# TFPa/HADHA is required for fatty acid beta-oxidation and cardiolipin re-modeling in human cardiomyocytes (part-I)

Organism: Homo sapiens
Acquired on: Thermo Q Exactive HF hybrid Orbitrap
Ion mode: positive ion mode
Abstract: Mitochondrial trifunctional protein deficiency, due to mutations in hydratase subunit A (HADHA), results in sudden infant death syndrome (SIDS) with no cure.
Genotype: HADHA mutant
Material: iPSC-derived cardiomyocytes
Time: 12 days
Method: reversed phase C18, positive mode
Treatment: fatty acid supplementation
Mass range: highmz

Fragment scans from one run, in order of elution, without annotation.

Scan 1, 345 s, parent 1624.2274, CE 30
#MZ	I
86.0965	87
124.9997	48
184.0734	1000
185.0772	59
812.6164	113
813.6204	118

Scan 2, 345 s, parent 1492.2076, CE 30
#MZ	I
86.0965	95
125.0000	49
184.0734	1000
746.6060	189
1492.2031	72

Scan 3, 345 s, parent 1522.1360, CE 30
#MZ	I
81.0700	54
86.0964	89
95.0855	50
121.1011	36
125.0002	43
184.0735	1000
364.2611	34
389.3053	142
603.5327	64
627.5333	34
628.5398	49
629.5497	182
746.5993	37
770.6046	93

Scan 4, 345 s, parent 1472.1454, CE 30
#MZ	I
86.0966	64
125.0000	44
184.0735	1000
604.5371	22
720.5911	79
746.6066	179

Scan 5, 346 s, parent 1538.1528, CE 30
#MZ	I
86.0965	97
124.9999	38
184.0735	1000
786.5947	47
812.6174	119

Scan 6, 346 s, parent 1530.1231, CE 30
#MZ	I
79.0544	80
81.0700	118
91.0544	72
93.0700	90
95.0856	109
107.0856	64
121.1012	58
184.0733	177
364.2611	169
389.3051	1000
390.2742	232
611.5388	70
637.5550	89
778.5703	57

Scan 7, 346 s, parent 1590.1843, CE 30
#MZ	I
86.0964	92
124.9995	37
184.0734	1000
304.2077	27
812.6146	109
838.6321	191

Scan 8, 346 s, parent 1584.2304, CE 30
#MZ	I
86.0965	113
104.1072	21
124.9999	60
184.0734	1000
746.6056	93
838.6336	58
1584.2292	51

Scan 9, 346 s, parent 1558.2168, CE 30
#MZ	I
86.0964	110
124.9999	58
184.0734	1000
185.0768	61
746.6055	71
747.6088	58
812.6162	40
813.6196	45

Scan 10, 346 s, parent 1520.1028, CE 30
#MZ	I
81.0699	35
86.0967	144
95.0856	35
97.1010	33
124.9999	83
184.0734	1000
304.2021	104
341.3049	86
364.2611	77
389.3059	141
627.5356	354
709.5129	41
746.6032	103
768.5862	161

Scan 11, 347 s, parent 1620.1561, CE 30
#MZ	I
81.0700	135
91.0542	42
93.0699	86
95.0856	125
105.0694	38
107.0854	38
184.0727	186
292.3010	38
304.1972	96
389.3052	1000
390.2762	373
637.5531	120
657.5782	124
778.5678	71

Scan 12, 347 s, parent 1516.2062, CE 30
#MZ	I
86.0965	84
125.0000	46
184.0734	1000
304.2244	24
746.6052	172
770.6092	74
1516.2064	60

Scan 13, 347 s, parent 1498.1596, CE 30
#MZ	I
86.0966	80
125.0000	40
184.0735	1000
746.6059	226

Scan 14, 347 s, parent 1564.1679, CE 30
#MZ	I
86.0965	92
125.0000	54
184.0734	1000
812.6169	176
838.6275	22

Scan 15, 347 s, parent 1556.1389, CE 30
#MZ	I
81.0700	150
86.0964	88
91.0541	73
93.0700	142
95.0855	151
107.0855	81
109.1012	73
119.0858	74
184.0733	841
292.2992	71
304.2202	92
389.3054	1000
390.2759	350
637.5557	145

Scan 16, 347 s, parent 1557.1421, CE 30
#MZ	I
79.0542	89
81.0699	171
86.0963	79
91.0543	89
93.0700	131
95.0856	149
121.1012	99
184.0734	938
292.2984	77
389.3050	1000
390.2729	253
390.3116	245
391.2792	142
637.5544	97

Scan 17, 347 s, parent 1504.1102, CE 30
#MZ	I
79.0544	92
81.0699	158
93.0700	102
95.0854	136
107.0855	78
121.1010	92
184.0736	146
266.2840	81
363.2904	274
364.2614	322
389.3049	1000
390.2752	164
611.5402	135
752.5663	69

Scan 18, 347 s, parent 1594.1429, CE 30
#MZ	I
81.0699	176
93.0697	126
95.0854	158
121.1011	146
184.0734	362
304.2161	143
363.2900	300
364.2569	262
365.2636	115
389.3049	1000
390.3077	269
611.5381	142
657.5807	176
658.5821	170

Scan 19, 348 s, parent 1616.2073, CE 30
#MZ	I
86.0965	77
124.9999	44
184.0735	1000
185.0775	55
207.9978	28
304.2211	31
838.6317	121
839.6342	149

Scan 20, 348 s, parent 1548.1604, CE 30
#MZ	I
81.0699	23
86.0964	69
95.0856	57
124.9999	50
184.0734	1000
304.2228	44
389.3054	154
390.2754	45
629.5498	290
770.6071	80
796.6376	90

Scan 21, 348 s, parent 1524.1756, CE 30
#MZ	I
86.0964	77
125.0000	34
184.0734	1000
630.5524	22
746.6045	225
772.6198	26

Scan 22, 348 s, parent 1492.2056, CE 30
#MZ	I
86.0965	95
104.1071	22
125.0004	40
184.0735	1000
304.2004	29
746.6057	228
760.6251	23
1492.1989	79

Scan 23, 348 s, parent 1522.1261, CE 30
#MZ	I
81.0699	83
83.0856	42
93.0702	45
95.0857	92
109.1013	46
184.0734	1000
304.2080	151
364.2628	36
389.3065	244
390.2760	89
603.5361	278
629.5526	339
712.5579	35
770.6064	51

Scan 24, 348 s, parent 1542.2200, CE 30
#MZ	I
86.0965	85
104.1070	23
124.9998	37
184.0734	1000
746.6067	96
796.6202	114
1542.2244	77

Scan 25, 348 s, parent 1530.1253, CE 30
#MZ	I
79.0544	68
81.0698	108
93.0701	75
95.0855	117
107.0857	75
121.1013	82
184.0736	253
363.2898	202
364.2625	96
389.3051	1000
390.2769	387
611.5415	78
637.5551	107
778.5806	68

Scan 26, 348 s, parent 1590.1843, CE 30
#MZ	I
86.0966	79
124.9997	49
184.0735	1000
304.2099	47
812.6174	83
838.6350	122

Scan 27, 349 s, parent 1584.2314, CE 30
#MZ	I
86.0965	118
104.1069	22
125.0001	51
184.0734	1000
746.6067	54
838.6381	40
1584.2223	28

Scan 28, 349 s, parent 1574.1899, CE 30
#MZ	I
86.0965	98
124.9996	48
184.0734	1000
304.2026	46
796.6296	165

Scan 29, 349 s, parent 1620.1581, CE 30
#MZ	I
79.0543	149
81.0699	170
91.0542	150
93.0699	181
95.0853	143
107.0855	75
121.1013	73
184.0730	260
304.2205	199
389.3051	1000
390.2731	194
390.3105	250
638.5560	60
657.5798	91

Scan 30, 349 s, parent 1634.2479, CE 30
#MZ	I
86.0966	103
124.9999	61
184.0733	1000
796.6206	104
838.6297	72
